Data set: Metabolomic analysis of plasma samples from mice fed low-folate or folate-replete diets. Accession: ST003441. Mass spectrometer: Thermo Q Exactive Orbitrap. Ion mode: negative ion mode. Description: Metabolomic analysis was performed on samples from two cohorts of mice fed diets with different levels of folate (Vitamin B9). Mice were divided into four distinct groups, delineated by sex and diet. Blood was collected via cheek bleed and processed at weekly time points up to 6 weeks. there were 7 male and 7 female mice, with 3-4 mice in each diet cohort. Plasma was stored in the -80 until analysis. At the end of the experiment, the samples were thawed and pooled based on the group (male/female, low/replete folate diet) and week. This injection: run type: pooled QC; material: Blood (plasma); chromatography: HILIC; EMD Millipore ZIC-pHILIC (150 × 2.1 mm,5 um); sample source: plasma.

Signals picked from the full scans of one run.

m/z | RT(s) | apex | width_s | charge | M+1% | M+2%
484.881 | 735 | 1.2e5 | 5 | - | - | -
414.877 | 735 | 1.0e5 | 6 | 1 | 25 | -
338.897 | 735 | 5.3e4 | 37 | - | - | -
189.041 | 735 | 5.0e4 | 18 | - | - | -
254.884 | 735 | 4.8e4 | 5 | - | - | -
395.870 | 735 | 4.7e4 | 5 | - | - | -
562.859 | 735 | 4.7e4 | 4 | - | - | -
444.905 | 735 | 3.2e4 | 13 | - | - | -
466.870 | 735 | 2.9e4 | 5 | - | - | -
473.848 | 735 | 2.4e4 | 6 | - | - | -
226.109 | 735 | 1.8e4 | 11 | - | - | -
152.072 | 735 | 1.6e4 | 43 | - | - | -
200.987 | 736 | 8.0e4 | 17 | - | - | -
258.894 | 736 | 5.1e4 | 18 | - | - | -
158.010 | 736 | 2.5e4 | 50 | - | - | -
298.887 | 736 | 2.1e4 | 7 | - | - | -
233.844 | 736 | 1.6e4 | 13 | - | - | -
274.897 | 737 | 7.1e4 | 17 | - | - | -
196.920 | 737 | 1.8e4 | 10 | - | - | -
471.961 | 737 | 1.7e4 | 11 | - | - | -
276.893 | 737 | 1.4e4 | 10 | - | - | -
408.870 | 738 | 1.2e5 | 11 | - | - | -
272.922 | 738 | 6.9e4 | 11 | - | - | -
271.925 | 738 | 6.1e4 | 12 | - | - | -
238.901 | 738 | 4.7e4 | 19 | - | - | -
480.811 | 738 | 2.8e4 | 7 | - | - | -
400.853 | 738 | 2.5e4 | 17 | - | - | -
486.847 | 738 | 2.2e4 | 8 | - | - | -
156.927 | 740 | 7.5e4 | 8 | - | - | -
238.879 | 740 | 6.1e4 | 8 | - | - | -
434.867 | 740 | 5.4e4 | 8 | - | - | -
378.871 | 740 | 4.4e4 | 14 | - | - | -
320.884 | 740 | 4.0e4 | 10 | - | - | -
277.915 | 740 | 2.9e4 | 6 | - | - | -
418.779 | 740 | 2.7e4 | 8 | - | - | -
358.852 | 740 | 2.6e4 | 10 | - | - | -
255.911 | 740 | 2.5e4 | 8 | - | - | -
430.865 | 740 | 2.3e4 | 11 | - | - | -
356.889 | 741 | 1.3e5 | 8 | - | - | -
456.809 | 741 | 1.1e5 | 7 | - | - | -
232.884 | 741 | 1.1e5 | 8 | - | - | -
134.916 | 741 | 1.0e5 | 13 | - | - | -
97.960 | 741 | 9.9e4 | 10 | - | - | -
196.932 | 741 | 9.0e4 | 6 | - | - | -
195.927 | 741 | 7.9e4 | 6 | - | - | -
176.917 | 741 | 7.1e4 | 6 | - | - | -
296.922 | 741 | 7.1e4 | 10 | - | - | -
136.940 | 741 | 7.0e4 | 10 | - | - | -
452.877 | 741 | 6.4e4 | 10 | - | - | -
236.884 | 741 | 6.2e4 | 5 | - | - | -
427.998 | 741 | 5.0e4 | 10 | - | - | -
312.894 | 741 | 4.6e4 | 13 | - | - | -
338.855 | 741 | 4.4e4 | 7 | - | - | -
218.914 | 741 | 3.8e4 | 5 | - | - | -
264.899 | 741 | 3.8e4 | 17 | - | - | -
330.843 | 741 | 3.7e4 | 7 | - | - | -
214.918 | 741 | 3.7e4 | 11 | - | - | -
355.893 | 741 | 3.6e4 | 8 | - | - | -
472.783 | 741 | 3.3e4 | 5 | - | - | -
360.861 | 741 | 3.2e4 | 15 | - | - | -
547.947 | 741 | 3.0e4 | 6 | - | - | -
259.840 | 741 | 3.0e4 | 5 | - | - | -
262.869 | 741 | 2.8e4 | 11 | - | - | -
153.067 | 741 | 2.7e4 | 41 | - | - | -
314.878 | 741 | 2.5e4 | 5 | - | - | -
376.896 | 741 | 2.1e4 | 8 | - | - | -
420.843 | 741 | 2.0e4 | 8 | - | - | -
434.826 | 741 | 1.9e4 | 11 | - | - | -
380.811 | 741 | 1.9e4 | 6 | - | - | -
358.869 | 741 | 1.6e4 | 6 | - | - | -
374.900 | 742 | 1.0e5 | 10 | - | - | -
98.964 | 742 | 9.6e4 | 11 | - | - | -
358.842 | 742 | 9.5e4 | 10 | - | - | -
278.912 | 742 | 8.5e4 | 10 | - | - | -
152.918 | 742 | 8.2e4 | 12 | - | - | -
254.919 | 742 | 7.7e4 | 10 | - | - | -
254.866 | 742 | 5.9e4 | 10 | - | - | -
217.948 | 742 | 5.0e4 | 10 | - | - | -
79.957 | 742 | 4.9e4 | 18 | - | - | -
192.911 | 742 | 4.4e4 | 15 | - | - | -
352.834 | 742 | 4.3e4 | 6 | - | - | -
576.759 | 742 | 4.2e4 | 5 | - | - | -
242.905 | 742 | 3.9e4 | 11 | - | - | -
478.790 | 742 | 3.8e4 | 6 | - | - | -
232.875 | 742 | 3.7e4 | 7 | - | - | -
254.895 | 742 | 3.7e4 | 6 | - | - | -
374.816 | 742 | 3.1e4 | 7 | - | - | -
373.904 | 742 | 3.0e4 | 8 | - | - | -
449.980 | 742 | 3.0e4 | 8 | - | - | -
406.016 | 742 | 3.0e4 | 6 | - | - | -
358.830 | 742 | 2.8e4 | 7 | - | - | -
378.844 | 742 | 2.7e4 | 8 | - | - | -
300.894 | 742 | 2.6e4 | 13 | - | - | -
252.886 | 742 | 2.5e4 | 13 | - | - | -
434.814 | 742 | 2.5e4 | 5 | - | - | -
217.909 | 742 | 2.4e4 | 6 | - | - | -
400.897 | 742 | 2.3e4 | 8 | - | - | -
438.838 | 742 | 2.2e4 | 8 | - | - | -
240.888 | 742 | 2.2e4 | 6 | - | - | -
200.934 | 742 | 1.7e4 | 6 | - | - | -
